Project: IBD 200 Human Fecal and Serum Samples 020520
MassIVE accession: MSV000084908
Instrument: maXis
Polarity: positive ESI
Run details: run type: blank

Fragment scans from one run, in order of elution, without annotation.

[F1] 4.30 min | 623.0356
289.9443 6
331.9550 7
351.9604 6
373.9614 4
393.9717 16
413.9803 10
415.9729 13
455.9881 16
457.9838 4
475.9942 16
477.9915 31
478.9861 4
540.0062 98
541.0086 14
558.0178 26
559.0163 4
623.0317 100

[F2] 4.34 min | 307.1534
92.0502 11
93.0558 7
108.0443 40
141.0536 4
154.0645 4
155.0683 12
156.0120 56
156.0777 100
171.0130 4
173.0586 7
189.0788 5
193.0588 4
218.0211 13
230.0784 7
231.0859 4
236.0330 5
245.1074 19
249.1091 4

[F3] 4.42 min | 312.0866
80.0505 4
92.0502 31
95.0838 4
108.0451 26
123.0416 8
127.0522 5
154.0620 3
155.9740 4
156.0117 63
156.0772 100
157.0807 9
173.0619 4
179.0686 4
181.0825 7
201.0672 4
218.0217 8
245.1058 10
312.0837 15

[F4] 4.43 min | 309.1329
92.0501 32
108.0449 52
121.0139 7
127.0473 12
154.0627 9
156.0123 61
156.0768 100
157.0147 6
173.0601 9
193.1154 5
218.0239 23
230.0842 8
245.1060 16
249.1489 5
251.1267 9

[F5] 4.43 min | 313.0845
92.0492 23
93.0531 5
95.0869 5
108.0431 27
123.0418 6
127.9756 5
155.0699 8
156.0116 56
156.0770 100
157.0772 6
157.1069 4
158.0076 7
173.0590 5
218.0212 9
230.0799 6
245.1024 20
246.1091 6
311.0814 41

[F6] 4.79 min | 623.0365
289.9440 5
290.9301 5
331.9541 9
333.9510 4
351.9593 5
353.9579 5
393.9696 17
413.9754 13
415.9724 11
455.9882 13
457.9849 7
475.9948 16
477.9894 29
540.0061 100
541.0061 9
558.0150 30
559.0187 5
623.0319 98

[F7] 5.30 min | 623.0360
331.9557 9
333.9493 4
353.9579 4
393.9714 16
413.9759 7
415.9759 10
455.9890 18
457.9814 5
475.9951 15
477.9907 32
478.9909 5
540.0054 91
541.0080 11
558.0166 32
623.0313 100

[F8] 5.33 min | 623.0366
289.9435 4
331.9552 8
351.9594 6
393.9720 11
413.9775 8
415.9727 10
455.9882 14
457.9804 4
475.9950 13
477.9911 32
540.0064 84
541.0057 11
558.0156 25
623.0317 100

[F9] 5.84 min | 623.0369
289.9429 5
331.9526 9
351.9631 7
353.9573 5
393.9724 19
413.9803 10
415.9715 14
455.9896 18
457.9836 8
475.9978 16
477.9890 37
478.9908 4
540.0061 93
541.0054 11
558.0172 30
623.0322 100

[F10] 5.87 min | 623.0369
269.9344 4
331.9535 5
333.9519 4
351.9614 5
353.9531 4
393.9714 12
413.9797 9
415.9708 8
455.9888 15
457.9811 5
475.9905 15
477.9899 34
478.9859 4
540.0076 73
541.0081 9
558.0183 31
559.0214 4
623.0306 100

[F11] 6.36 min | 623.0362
289.9435 7
292.9225 4
329.9629 4
331.9548 10
351.9616 6
353.9573 4
393.9711 14
413.9784 9
415.9723 7
455.9881 16
457.9893 5
475.9930 18
477.9901 30
478.9840 5
540.0070 92
541.0057 12
558.0158 34
623.0313 100

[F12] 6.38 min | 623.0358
269.9374 4
287.9459 5
331.9558 11
333.9495 4
351.9620 5
353.9536 4
393.9698 20
413.9780 8
415.9716 10
455.9864 19
457.9876 5
475.9942 22
477.9892 33
540.0057 81
541.0052 12
558.0139 28
623.0317 100

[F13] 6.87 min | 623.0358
269.9377 3
331.9537 6
351.9609 4
353.9621 4
393.9715 13
395.9648 4
413.9790 7
415.9722 11
455.9888 16
475.9938 13
477.9907 22
540.0060 79
541.0071 7
558.0156 23
623.0308 100

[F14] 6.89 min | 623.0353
269.9374 5
289.9428 5
331.9539 8
351.9575 6
393.9717 16
413.9740 8
415.9723 11
455.9876 17
457.9870 8
475.9916 19
477.9894 31
478.9903 5
540.0056 96
541.0060 8
558.0178 29
623.0306 100

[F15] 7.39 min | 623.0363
331.9558 6
351.9614 6
393.9703 20
413.9742 12
415.9711 12
455.9854 15
457.9906 6
475.9931 15
477.9904 32
540.0076 94
541.0063 9
558.0205 28
559.0145 5
623.0316 100

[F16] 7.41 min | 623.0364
291.9397 6
331.9543 9
351.9620 9
353.9548 7
370.9521 5
393.9716 21
411.9778 5
413.9817 12
415.9705 9
455.9883 18
457.9834 9
475.9942 20
477.9908 34
478.9893 7
540.0052 100
541.0129 14
558.0148 31
623.0339 97

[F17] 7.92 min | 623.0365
125.9917 5
268.9883 4
269.9385 5
329.9569 6
331.9556 6
333.9505 4
353.9533 5
373.9665 5
393.9734 19
413.9784 11
415.9724 8
455.9886 18
475.9938 17
477.9906 37
540.0074 94
541.0087 13
558.0154 31
623.0331 100

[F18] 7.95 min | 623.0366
289.9441 5
331.9557 7
349.9648 5
351.9609 4
353.9579 5
393.9712 12
413.9828 9
415.9731 5
416.9577 4
455.9871 19
457.9867 5
475.9956 18
477.9879 44
478.9865 8
540.0051 97
541.0058 11
558.0150 32
623.0310 100

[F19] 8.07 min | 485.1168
123.0410 6
181.0902 6
195.1011 7
209.0790 5
226.9513 10
237.1088 5
253.1057 8
425.2101 7
485.1119 100

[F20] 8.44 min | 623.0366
289.9396 6
331.9500 6
353.9567 6
393.9714 10
413.9781 11
415.9768 8
455.9871 15
475.9951 21
477.9907 31
478.9949 6
540.0057 100
541.0127 9
558.0179 25
559.0237 5
623.0306 100

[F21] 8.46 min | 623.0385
235.1367 4
248.9785 5
331.9574 6
351.9612 6
353.9548 4
393.9696 16
395.9637 6
413.9756 9
415.9727 12
455.9849 15
475.9963 18
477.9886 23
540.0074 92
541.0129 9
542.0073 4
558.0156 21
559.0258 5
623.0319 100

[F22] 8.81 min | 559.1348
90.9760 11
109.0639 8
123.0436 8
123.0785 7
158.9644 9
181.0817 5
216.9287 6
223.0650 6
295.1158 6
346.7870 5
471.4198 5
559.1313 100

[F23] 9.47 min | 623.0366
80.9485 5
137.0587 5
289.9458 6
291.9352 5
331.9577 8
351.9612 6
393.9702 15
413.9759 11
415.9755 9
455.9857 17
475.9929 17
477.9921 30
478.9882 6
540.0034 79
541.0113 12
558.0184 30
559.0241 5
623.0314 100

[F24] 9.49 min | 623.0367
90.9771 6
125.9923 4
267.9398 5
290.9324 5
311.9451 6
349.9607 6
351.9614 6
393.9771 9
413.9740 7
415.9713 12
455.9911 12
475.9918 15
477.9909 34
478.9913 6
540.0057 89
541.0115 9
558.0201 28
623.0320 100

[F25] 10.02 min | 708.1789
123.0430 8
175.0350 6
191.0681 5
193.0856 4
197.0785 9
200.9551 13
221.1264 4
223.0909 5
226.9527 8
235.1304 10
253.1418 6
293.1355 5
310.8296 5
349.1602 4
368.2009 5
369.1513 5
407.1957 4
708.1704 100

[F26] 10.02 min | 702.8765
191.1048 23
200.9443 23
223.0644 24
226.9526 100
251.1262 24
279.1607 26
294.9366 31
327.1445 26
349.1630 22
362.9307 38
401.1779 30
402.2239 23
425.2231 23
430.9141 60
445.1198 23
589.3988 22
699.3521 25
701.3707 59

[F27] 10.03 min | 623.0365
153.0535 7
193.0844 7
200.9544 12
204.9763 6
216.9241 11
223.0990 6
226.9513 10
311.1460 8
329.9583 6
371.9727 6
413.9837 9
415.9707 18
455.9888 11
475.9973 18
477.9866 21
540.0055 100
558.0181 27
623.0335 100

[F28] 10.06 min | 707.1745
78.0971 4
153.0514 4
158.9618 5
193.0858 4
200.9552 21
226.9530 12
227.9590 6
235.1300 4
253.1100 9
280.8981 4
293.1677 3
327.1436 3
373.2335 4
377.1743 4
705.4431 3
705.5394 4
707.1695 100

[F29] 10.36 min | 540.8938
123.0412 17
177.0869 6
178.0931 8
181.0829 11
195.1004 11
197.0820 8
200.9514 100
216.9294 7
226.9544 9
237.1026 7
238.1135 7
251.1279 15
253.1431 11
291.1237 7
295.1541 15
311.1483 8
336.9277 21
539.2802 29

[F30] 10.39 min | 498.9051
83.0604 11
90.9770 18
123.0423 33
158.9650 61
181.0858 20
184.8882 11
197.0789 11
226.9512 100
237.1130 21
293.1376 12
295.1520 15
309.1323 10
309.1693 14
311.1490 10
351.1808 11
367.1710 19
496.2544 11
497.2386 20

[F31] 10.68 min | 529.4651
64.9776 7
90.9774 38
123.0419 13
123.0822 7
132.9879 11
151.0731 6
158.9645 46
179.0700 7
193.0874 8
200.9529 8
207.1001 9
209.0786 7
226.9511 24
235.1311 16
237.1129 10
295.1558 10
527.4342 9
529.4572 100

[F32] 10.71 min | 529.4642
64.9783 6
90.9765 18
123.0431 10
157.0840 5
158.9627 17
165.0526 5
181.0864 8
193.0884 5
197.0804 8
200.9493 14
209.0810 6
223.0935 5
226.9508 21
237.1155 4
277.1410 4
527.2451 6
527.4370 10
529.4590 100

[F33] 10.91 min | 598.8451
123.0428 13
158.9680 11
195.0987 12
200.9520 48
209.0776 8
216.9187 13
226.9505 100
279.1192 9
295.1464 8
326.8989 17
328.8934 8
333.1679 8
336.9286 21
457.4057 8
595.3147 8
596.3040 14
596.5945 10
597.3138 21

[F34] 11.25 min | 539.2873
64.9772 18
90.9762 7
123.0397 8
124.0500 6
137.0580 8
179.0695 10
181.0858 8
193.0815 6
200.9523 100
216.9205 7
237.1100 10
251.1241 10
256.2643 7
263.1249 6
284.2959 10
312.3014 7
325.1633 9
537.2488 7

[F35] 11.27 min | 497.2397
83.0605 7
90.9773 100
123.0418 19
137.0565 10
158.9640 58
177.0884 7
179.0695 6
193.0862 7
209.0797 8
223.0954 9
226.9520 49
237.1106 12
251.0903 11
251.1273 10
253.1076 7
253.1399 9
311.1455 6
336.8039 7

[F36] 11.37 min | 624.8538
158.9659 3
216.9223 3
226.9515 7
477.9876 3
540.0043 13
558.0184 4
622.0289 100
623.0317 20

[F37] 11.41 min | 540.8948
121.0647 7
123.0396 8
132.9880 6
158.9640 9
177.0934 8
181.0842 14
194.0928 7
195.0994 7
200.9515 100
216.9281 7
235.1306 10
237.1129 10
239.0903 7
256.2627 11
279.1578 7
307.1590 7
480.2589 8
538.2557 8

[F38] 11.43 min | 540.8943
158.9656 8
177.0884 5
179.0655 8
181.0831 8
195.0983 6
197.0793 6
200.9523 100
216.9220 6
226.9607 6
237.1146 6
251.1219 7
253.0997 6
295.1477 7
311.1443 6
336.9290 30
353.1557 5
538.2727 8
539.2704 10

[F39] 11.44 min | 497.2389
90.9777 100
121.0609 7
123.0424 20
137.0582 15
158.9648 69
181.0841 12
191.0694 7
193.0853 13
208.1054 9
226.9518 65
227.9569 7
237.1082 19
239.0957 6
250.1170 8
253.1061 6
318.7929 7
351.1809 7
494.3304 7

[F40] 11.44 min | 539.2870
64.9793 7
97.0656 7
121.0645 9
123.0444 19
158.9654 9
177.0915 6
193.0832 6
195.1009 9
200.9530 100
226.9528 6
235.1279 16
237.1125 8
265.1429 6
295.1483 9
311.2947 7
349.1636 7
365.1924 8
537.2599 10

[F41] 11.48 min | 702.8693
90.9770 10
123.0437 7
158.9648 20
163.0026 4
200.9551 6
209.0804 5
226.9523 100
293.1300 4
301.0028 4
311.1496 5
325.1696 4
362.9264 13
369.1672 4
399.1954 4
430.9176 6
699.3615 4
700.6091 4
701.3456 5

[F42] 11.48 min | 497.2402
90.9770 70
123.0413 24
137.0569 10
158.9643 100
169.0444 6
177.0941 6
193.0835 9
197.0811 6
209.0778 7
221.1146 8
223.0953 6
226.9516 33
237.1095 12
251.1245 8
267.1263 6
293.1374 6
309.1333 6
309.8237 6

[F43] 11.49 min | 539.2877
64.9778 18
123.0412 21
179.0688 11
181.0827 18
193.0832 12
197.0809 15
200.9520 100
226.9523 9
235.1273 12
237.1101 19
251.1293 9
307.1502 13
311.2931 10
333.1013 7
336.9214 9
537.2219 7
537.2626 11
537.3053 7

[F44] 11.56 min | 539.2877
64.9783 9
93.0336 6
121.0624 8
123.0427 12
158.9658 12
181.0862 7
193.0833 10
200.9516 100
209.0803 7
237.1086 6
251.1248 7
279.1167 7
293.1350 10
295.1465 7
305.1358 6
336.9254 8
367.1571 6
537.2878 9

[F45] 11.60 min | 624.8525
158.9646 5
200.9521 3
216.9230 5
226.9515 9
477.9955 3
540.0068 11
558.0128 4
622.0273 100
623.0322 15

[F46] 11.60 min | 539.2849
90.9747 15
121.0612 6
123.0421 16
132.9899 8
158.9695 10
163.0739 14
179.0673 9
200.9527 100
207.1033 11
221.0779 10
226.9507 9
235.1344 16
237.1120 17
251.1246 12
274.2764 7
293.1353 9
311.2969 8
537.2513 9

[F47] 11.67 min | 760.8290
90.9781 9
158.9651 15
193.0857 6
216.9246 32
218.9185 20
223.0914 7
226.9524 100
227.9560 6
237.1139 10
253.1093 10
294.9418 14
309.1675 9
352.9015 22
354.9021 9
362.9184 13
420.8805 12
430.9146 7
657.4759 6

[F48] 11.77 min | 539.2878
123.0432 14
153.0509 9
179.0641 13
181.0852 14
200.9522 100
201.9584 9
223.0898 9
235.1314 11
237.1104 15
267.1172 9
282.2765 11
293.1418 11
296.1123 8
336.9300 8
401.1842 9
537.2551 15
537.2993 18
539.2831 9

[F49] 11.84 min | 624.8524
158.9638 5
216.9249 5
226.9524 13
540.0042 9
622.0283 100
623.0292 17

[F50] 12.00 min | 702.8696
90.9769 5
123.0423 3
158.9650 13
195.1008 4
197.0810 3
209.0786 5
226.9515 100
227.9579 3
271.1095 3
294.9448 6
336.9272 4
362.9276 13
430.9120 13
700.6003 3

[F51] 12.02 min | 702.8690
90.9760 13
123.0410 12
158.9639 32
179.0705 5
179.1020 4
193.0852 4
200.9524 5
216.9236 6
218.9195 4
226.9503 100
227.9518 4
237.1112 6
294.9395 5
311.1454 4
362.9315 18
397.1817 4
430.9093 8
683.5615 4

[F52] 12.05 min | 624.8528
158.9627 4
200.9537 3
216.9217 5
226.9520 11
477.9900 4
540.0051 6
558.0153 3
622.0292 100
623.0310 17

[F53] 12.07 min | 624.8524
158.9632 7
200.9521 4
216.9224 9
218.9195 3
226.9522 9
540.0035 11
558.0164 9
622.0297 100
623.0308 17

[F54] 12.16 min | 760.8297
90.9797 7
158.9669 11
197.0849 6
200.9533 17
216.9189 19
218.9229 10
226.9506 100
235.1292 8
336.9315 8
352.8973 43
353.1586 7
354.9015 13
362.9243 25
420.8847 20
422.8918 9
476.9197 6
757.6131 8
758.3801 12

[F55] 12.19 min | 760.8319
123.0432 11
158.9626 8
216.9234 20
218.9232 13
226.9519 100
293.1332 7
294.9379 17
307.1572 7
352.8984 37
354.8939 12
362.9269 18
420.8843 24
421.8917 7
422.8860 8
430.9115 7
437.2140 7
488.8824 11
556.8591 9

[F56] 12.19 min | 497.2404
90.9772 76
123.0472 9
137.0580 5
158.9650 100
164.0838 5
181.0817 8
193.0850 10
195.0994 7
207.0717 5
211.0978 5
223.0966 8
226.9511 54
235.0940 7
237.1094 16
293.1327 8
295.1112 9
318.7946 5
351.1662 6

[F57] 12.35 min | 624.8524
158.9647 4
216.9232 7
226.9508 9
540.0044 13
558.0150 3
622.0287 100
623.0309 16

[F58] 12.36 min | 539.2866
64.9783 15
90.9765 20
123.0442 11
158.9613 6
163.0738 9
200.9535 100
201.9609 6
211.0936 10
226.9511 12
237.1109 15
253.1008 7
254.1059 6
256.2620 8
267.1246 7
293.1353 6
311.2954 9
351.2098 6
537.2659 14

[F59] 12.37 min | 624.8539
90.9767 4
158.9630 4
200.9548 3
216.9227 5
226.9518 8
477.9872 3
540.0027 12
558.0159 5
622.0291 100
623.0327 14

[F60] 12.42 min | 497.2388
83.0610 7
90.9771 74
123.0427 21
137.0569 8
158.9636 100
181.0835 6
184.8870 7
195.0968 8
209.0838 10
223.0943 5
226.9520 52
235.1326 7
237.1053 6
251.1223 6
277.1415 6
295.1544 7
437.2144 6
495.2311 8

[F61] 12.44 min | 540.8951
64.9785 17
123.0432 9
132.9892 12
135.0034 9
137.0594 7
151.0735 7
153.0553 7
158.9641 10
195.1015 6
200.9528 100
216.9205 6
226.9516 6
237.1188 7
253.1038 9
256.2600 7
293.1302 7
311.2900 9
539.2734 8

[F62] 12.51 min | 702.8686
193.1278 6
205.0451 5
226.9517 100
253.1020 5
253.1424 6
294.9401 9
357.1519 5
362.9265 82
363.9325 13
385.1789 6
430.9136 67
442.2188 5
498.9007 12
566.8862 8
699.3574 9
700.4047 6
701.3556 8

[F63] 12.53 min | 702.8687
90.9754 5
132.9813 4
158.9644 16
197.0808 4
200.9526 9
218.9208 5
219.1355 4
226.9515 100
227.9543 5
237.1200 5
294.9380 5
297.1341 4
351.1736 4
362.9273 25
365.1637 5
423.1898 4
430.9139 11
701.3632 4

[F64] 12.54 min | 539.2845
64.9775 18
123.0426 27
158.9653 7
163.0752 9
179.0674 13
179.1043 11
195.0972 7
200.9534 100
201.9569 7
221.0818 7
226.9592 7
237.1057 10
251.0929 7
253.1045 7
284.2942 8
293.1376 10
311.2934 18
537.2617 14

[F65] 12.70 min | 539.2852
90.9767 11
123.0402 17
137.0619 6
139.0720 5
158.9638 7
193.0855 6
200.9533 100
201.9607 7
209.0767 7
216.9205 8
226.9524 14
237.1119 15
238.1560 4
256.2663 5
284.2974 6
295.1117 5
311.2957 8
537.2552 9

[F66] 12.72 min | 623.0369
158.9619 13
181.0810 9
200.9511 22
216.9221 55
218.9217 9
226.9515 68
237.1081 12
293.1329 10
331.9555 9
393.9704 10
413.9754 12
415.9732 10
457.9784 8
475.9928 11
477.9875 16
540.0061 79
558.0161 19
623.0308 100

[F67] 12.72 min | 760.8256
90.9781 9
123.0434 8
137.0578 7
147.0046 8
158.9639 12
159.0381 7
200.9524 20
216.9234 43
218.9170 13
226.9523 100
227.9539 9
237.1070 6
352.8971 32
354.8904 9
362.9224 21
420.8878 19
447.3786 7
449.0307 7

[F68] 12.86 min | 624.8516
158.9643 3
200.9558 4
216.9218 7
226.9505 12
540.0041 9
622.0289 100
623.0307 17

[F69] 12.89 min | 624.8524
158.9641 6
216.9221 14
218.9195 3
226.9525 14
475.9950 3
540.0035 12
558.0240 4
622.0281 100
623.0291 16

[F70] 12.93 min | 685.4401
90.9777 7
158.9633 14
164.0820 6
194.0934 6
195.0982 5
197.0810 8
216.9236 33
218.9219 11
221.1109 7
226.9527 31
311.1468 6
336.9270 5
351.1800 7
352.8984 7
410.8622 10
683.3694 5
683.6210 6
685.4359 100

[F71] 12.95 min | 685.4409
90.9777 5
109.1020 4
123.0419 8
158.9646 5
181.0857 8
200.9507 5
206.8931 3
215.0738 4
216.9229 21
218.9216 7
223.0942 3
226.9524 32
251.1271 3
288.9475 4
309.1715 3
410.8564 3
683.5926 3
685.4361 100

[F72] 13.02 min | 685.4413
64.9784 1
80.9487 2
83.0616 1
123.0418 2
158.9642 2
163.0726 1
181.0833 1
195.0979 1
197.0803 2
216.9233 10
218.9206 4
226.9516 10
237.1054 1
251.1228 2
253.1394 2
342.8659 1
410.8534 1
685.4354 100

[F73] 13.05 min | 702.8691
90.9758 9
103.0152 3
123.0432 6
158.9633 24
164.0790 4
193.0795 4
197.0792 4
209.0789 4
216.9202 5
218.9248 5
226.9526 100
227.9580 5
231.0605 5
294.9391 10
301.9052 5
362.9274 17
430.9169 9
607.3948 4

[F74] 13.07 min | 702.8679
123.0435 4
158.9647 12
200.9500 5
211.1004 5
216.9246 6
226.9195 4
226.9509 100
227.9655 4
228.9521 4
237.1104 3
294.9361 7
298.9693 5
339.1416 4
362.9258 28
411.1753 3
430.9190 9
437.1917 3
498.8918 5
